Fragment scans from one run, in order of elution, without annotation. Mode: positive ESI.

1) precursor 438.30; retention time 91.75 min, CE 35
266.43 (5), 284.35 (30), 420.43 (100)

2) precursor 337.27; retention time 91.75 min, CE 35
146.98 (3), 163.16 (3), 176.97 (3), 204.96 (3), 243.17 (38), 245.29 (5), 261.22 (100), 263.28 (17), 279.28 (21), 295.03 (3), 319.27 (48)

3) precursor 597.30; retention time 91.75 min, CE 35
337.16 (77), 494.60 (13), 542.32 (58), 555.18 (39), 578.62 (62), 579.65 (100)

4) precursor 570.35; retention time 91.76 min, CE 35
184.04 (22), 552.44 (100), 553.52 (56)

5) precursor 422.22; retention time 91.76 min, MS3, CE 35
266.48 (48), 268.26 (87), 286.24 (19), 379.18 (100)

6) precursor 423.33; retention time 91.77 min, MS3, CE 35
154.90 (14), 156.16 (16), 267.56 (25), 277.96 (25), 379.48 (8), 380.24 (100), 405.27 (40)

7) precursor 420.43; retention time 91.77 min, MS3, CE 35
266.29 (100)

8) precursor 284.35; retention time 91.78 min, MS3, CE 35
113.88 (7), 266.41 (100), 284.71 (26)

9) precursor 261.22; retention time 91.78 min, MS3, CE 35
120.93 (3), 135.05 (10), 149.29 (5), 153.24 (3), 159.10 (6), 160.97 (4), 163.13 (14), 173.07 (7), 177.13 (6), 178.97 (5), 187.18 (9), 200.98 (7), 243.32 (100)

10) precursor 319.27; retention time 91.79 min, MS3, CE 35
107.05 (31), 121.06 (48), 132.56 (25), 161.18 (24), 163.02 (30), 173.03 (40), 175.02 (30), 179.36 (69), 187.29 (21), 189.01 (41), 205.03 (22), 215.18 (45), 234.16 (65), 237.58 (41), 243.25 (100), 245.13 (35), 261.11 (68), 290.80 (49)

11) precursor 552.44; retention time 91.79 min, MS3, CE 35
185.03 (4), 213.12 (3), 221.18 (5), 369.70 (3), 493.28 (100), 494.26 (13)

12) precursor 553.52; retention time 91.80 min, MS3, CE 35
180.93 (4), 181.96 (21), 213.18 (5), 233.02 (11), 329.00 (14), 494.40 (100)

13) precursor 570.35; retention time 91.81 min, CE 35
184.00 (9), 551.79 (4), 552.44 (100)

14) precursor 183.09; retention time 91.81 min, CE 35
128.99 (10), 146.85 (52), 164.99 (100)

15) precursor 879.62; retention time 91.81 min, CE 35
277.21 (9), 299.00 (4), 341.35 (5), 362.09 (7), 397.23 (15), 422.15 (23), 433.16 (9), 439.90 (17), 440.53 (100), 485.57 (5), 567.49 (6), 579.46 (26), 611.37 (7), 719.74 (4), 732.28 (9), 805.38 (6), 842.79 (4), 863.02 (8)

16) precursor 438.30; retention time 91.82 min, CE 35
266.41 (6), 284.33 (30), 420.33 (100)

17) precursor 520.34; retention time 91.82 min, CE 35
183.95 (21), 502.41 (100)

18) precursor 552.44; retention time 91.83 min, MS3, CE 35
493.40 (100), 524.59 (6)

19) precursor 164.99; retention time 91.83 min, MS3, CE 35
128.88 (21), 146.86 (100)

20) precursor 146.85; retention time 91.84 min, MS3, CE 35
68.90 (100), 111.07 (23), 114.04 (12), 128.79 (20), 136.32 (6)

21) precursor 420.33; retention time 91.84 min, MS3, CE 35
266.31 (100)

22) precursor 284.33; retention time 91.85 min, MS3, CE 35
240.33 (16), 266.46 (100)

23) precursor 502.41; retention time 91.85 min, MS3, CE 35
136.92 (4), 181.22 (5), 443.33 (100)

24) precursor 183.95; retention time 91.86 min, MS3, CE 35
86.10 (100), 124.88 (44)

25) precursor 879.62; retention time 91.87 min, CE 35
397.15 (25), 422.25 (6), 438.18 (4), 440.36 (100), 442.44 (5), 462.45 (12), 534.82 (4), 805.67 (16)

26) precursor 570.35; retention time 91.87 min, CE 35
184.02 (7), 552.42 (100)

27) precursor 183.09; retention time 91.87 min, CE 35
128.86 (9), 146.90 (44), 164.91 (100)

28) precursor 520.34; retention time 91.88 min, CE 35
184.02 (11), 502.48 (100)

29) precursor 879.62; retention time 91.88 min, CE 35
423.37 (37), 440.36 (100), 441.43 (15), 442.91 (13), 492.72 (18)

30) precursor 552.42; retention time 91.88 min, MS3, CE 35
193.96 (5), 211.14 (8), 278.17 (7), 291.42 (3), 357.42 (3), 493.23 (100)

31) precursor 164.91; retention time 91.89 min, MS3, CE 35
129.00 (32), 146.42 (22), 147.03 (100)

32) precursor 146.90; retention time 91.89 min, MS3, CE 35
68.86 (100), 99.08 (19), 116.89 (7), 129.00 (52), 145.11 (8)

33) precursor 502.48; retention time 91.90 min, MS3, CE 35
187.27 (8), 229.36 (6), 245.22 (10), 307.26 (5), 432.02 (4), 443.29 (100)

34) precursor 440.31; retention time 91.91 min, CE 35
397.16 (32), 422.23 (100)

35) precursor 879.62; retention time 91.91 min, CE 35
299.16 (4), 405.39 (4), 422.45 (17), 440.31 (100), 575.56 (4), 818.04 (12), 836.59 (14), 861.55 (4), 862.81 (36)

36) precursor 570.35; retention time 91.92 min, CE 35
184.01 (9), 552.48 (100)

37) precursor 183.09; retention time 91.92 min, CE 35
128.96 (11), 146.94 (52), 164.91 (100)

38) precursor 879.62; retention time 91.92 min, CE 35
398.27 (65), 440.41 (100), 550.25 (84), 624.48 (46), 637.43 (85), 766.71 (39), 780.16 (27)

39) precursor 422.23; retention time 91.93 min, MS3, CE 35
266.54 (6), 379.15 (100)

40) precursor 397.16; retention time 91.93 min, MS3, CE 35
172.91 (20), 225.20 (7), 298.41 (27), 299.20 (100), 379.17 (11)

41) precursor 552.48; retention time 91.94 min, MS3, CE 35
185.06 (17), 197.07 (3), 295.34 (16), 456.12 (13), 493.45 (100)

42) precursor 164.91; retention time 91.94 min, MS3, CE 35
128.87 (24), 146.94 (100)

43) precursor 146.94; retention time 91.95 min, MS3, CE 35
68.89 (100), 83.06 (4), 110.82 (5), 128.92 (19)

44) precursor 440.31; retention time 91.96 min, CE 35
379.15 (4), 397.25 (34), 421.67 (9), 422.33 (100)

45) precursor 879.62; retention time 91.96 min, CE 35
397.34 (5), 422.23 (23), 423.57 (17), 440.30 (74), 441.20 (100), 583.49 (6), 686.31 (3), 817.72 (11), 818.65 (6), 819.87 (5), 845.48 (7), 848.10 (7), 850.47 (3), 862.93 (7)

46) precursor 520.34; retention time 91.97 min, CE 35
184.04 (13), 502.43 (100)

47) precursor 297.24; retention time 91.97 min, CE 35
237.22 (4), 239.03 (4), 243.29 (4), 255.21 (4), 261.31 (4), 279.28 (100)

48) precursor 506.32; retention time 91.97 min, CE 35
291.38 (4), 365.42 (65), 445.18 (3), 488.36 (100)

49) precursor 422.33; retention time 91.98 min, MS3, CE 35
267.65 (12), 268.31 (5), 379.25 (100), 389.50 (3), 404.50 (4)

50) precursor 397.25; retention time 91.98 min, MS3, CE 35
127.00 (3), 155.01 (4), 172.89 (34), 241.38 (8), 299.20 (100)

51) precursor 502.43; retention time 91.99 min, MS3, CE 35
443.39 (100)

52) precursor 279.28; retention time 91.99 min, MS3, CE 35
137.06 (4), 147.07 (9), 151.03 (5), 161.04 (3), 163.09 (9), 165.04 (17), 169.00 (4), 181.11 (4), 182.96 (5), 187.21 (5), 203.21 (10), 209.11 (5), 221.13 (15), 233.17 (7), 237.13 (6), 243.29 (34), 251.20 (5), 261.27 (100)

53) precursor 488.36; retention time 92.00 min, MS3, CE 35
193.27 (22), 273.31 (37), 290.20 (5), 291.23 (100), 302.19 (4), 304.83 (4), 317.33 (7), 334.47 (15), 347.40 (4), 348.07 (4), 445.16 (36), 470.35 (4)

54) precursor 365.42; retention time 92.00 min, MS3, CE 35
109.02 (26), 110.77 (15), 120.88 (12), 132.78 (24), 135.03 (31), 147.02 (22), 148.80 (47), 159.01 (11), 191.10 (69), 195.27 (12), 209.04 (17), 263.10 (20), 273.11 (69), 289.30 (25), 291.33 (76), 307.14 (24), 311.42 (23), 347.32 (100)

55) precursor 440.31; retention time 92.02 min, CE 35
379.17 (4), 397.17 (30), 422.21 (100)

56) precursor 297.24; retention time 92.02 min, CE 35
279.17 (100)

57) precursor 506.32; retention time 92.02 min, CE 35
365.36 (56), 487.54 (7), 488.27 (100)

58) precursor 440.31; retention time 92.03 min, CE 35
238.11 (4), 313.40 (4), 398.19 (14), 399.40 (15), 422.52 (9), 423.22 (38), 424.28 (100), 425.31 (6), 432.73 (6)

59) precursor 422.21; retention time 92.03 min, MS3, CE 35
266.23 (5), 267.40 (9), 379.29 (100)

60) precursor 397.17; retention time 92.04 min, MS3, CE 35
172.98 (12), 255.00 (3), 280.80 (6), 299.25 (100)

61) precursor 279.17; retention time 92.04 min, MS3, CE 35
99.02 (4), 146.94 (5), 159.18 (5), 161.10 (6), 163.10 (23), 165.08 (15), 167.08 (3), 175.14 (4), 181.06 (5), 195.05 (5), 221.34 (7), 223.16 (3), 233.28 (17), 237.17 (5), 243.25 (35), 261.20 (100)

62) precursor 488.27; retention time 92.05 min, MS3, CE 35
154.72 (3), 180.95 (4), 273.28 (21), 291.22 (100), 304.91 (8), 307.05 (38), 317.44 (5), 320.90 (5), 333.81 (8), 334.53 (20), 335.14 (6), 362.37 (7), 433.02 (3), 443.58 (11), 445.22 (52), 460.52 (15)

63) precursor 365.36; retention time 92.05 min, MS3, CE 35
117.14 (9), 122.83 (40), 130.89 (10), 145.11 (12), 147.06 (13), 167.04 (46), 175.14 (8), 203.15 (20), 207.20 (10), 212.94 (12), 219.21 (27), 237.17 (51), 253.05 (10), 273.22 (50), 289.26 (41), 329.48 (22), 335.39 (26), 347.23 (100)

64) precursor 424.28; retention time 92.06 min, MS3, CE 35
166.80 (43), 256.01 (55), 312.39 (21), 380.19 (44), 381.11 (100)

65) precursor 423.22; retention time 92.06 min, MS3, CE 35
207.81 (22), 275.81 (37), 380.32 (100)

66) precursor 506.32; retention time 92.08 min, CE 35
155.06 (4), 277.30 (3), 315.58 (5), 365.43 (83), 445.49 (3), 471.69 (4), 488.25 (100)

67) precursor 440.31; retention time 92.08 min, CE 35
236.19 (4), 320.54 (4), 385.84 (3), 398.22 (17), 399.19 (14), 423.19 (65), 424.20 (100)

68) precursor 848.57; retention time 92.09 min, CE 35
332.22 (10), 373.26 (8), 423.45 (4), 496.65 (9), 564.13 (6), 590.20 (5), 690.59 (56), 712.23 (11), 717.54 (8), 730.36 (9), 730.98 (6), 776.47 (7), 794.47 (19), 812.40 (34), 813.02 (9), 829.92 (17), 830.54 (100), 831.43 (17)

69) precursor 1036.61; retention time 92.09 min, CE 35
377.77 (100), 704.54 (89), 724.48 (23), 828.27 (31), 865.78 (19), 1000.66 (43), 1011.50 (60), 1019.01 (48), 1036.31 (32)

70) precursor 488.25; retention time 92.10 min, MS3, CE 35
155.17 (11), 163.21 (47), 217.03 (29), 245.54 (25), 268.46 (14), 291.33 (100), 390.11 (31), 445.29 (43), 470.48 (37)

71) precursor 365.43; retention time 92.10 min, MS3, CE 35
119.00 (30), 133.20 (52), 137.04 (19), 145.16 (27), 159.28 (19), 161.13 (24), 163.03 (100), 165.19 (63), 181.15 (16), 187.02 (16), 191.20 (39), 193.38 (59), 205.18 (45), 251.20 (26), 273.31 (25), 277.27 (25), 291.42 (28), 347.60 (64)

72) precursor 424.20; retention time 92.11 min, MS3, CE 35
235.42 (21), 249.94 (26), 354.27 (36), 379.60 (100), 380.36 (47), 381.27 (20)

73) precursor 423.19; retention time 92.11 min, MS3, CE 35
379.83 (100)

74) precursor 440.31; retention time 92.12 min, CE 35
397.21 (27), 398.25 (19), 422.24 (100), 423.19 (67)

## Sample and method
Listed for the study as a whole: food metagenome, blank sample
Instrument: LTQ-FT (Thermo Fisher Scientific)
Sample: organism: food metagenome; food: Pork hum
Data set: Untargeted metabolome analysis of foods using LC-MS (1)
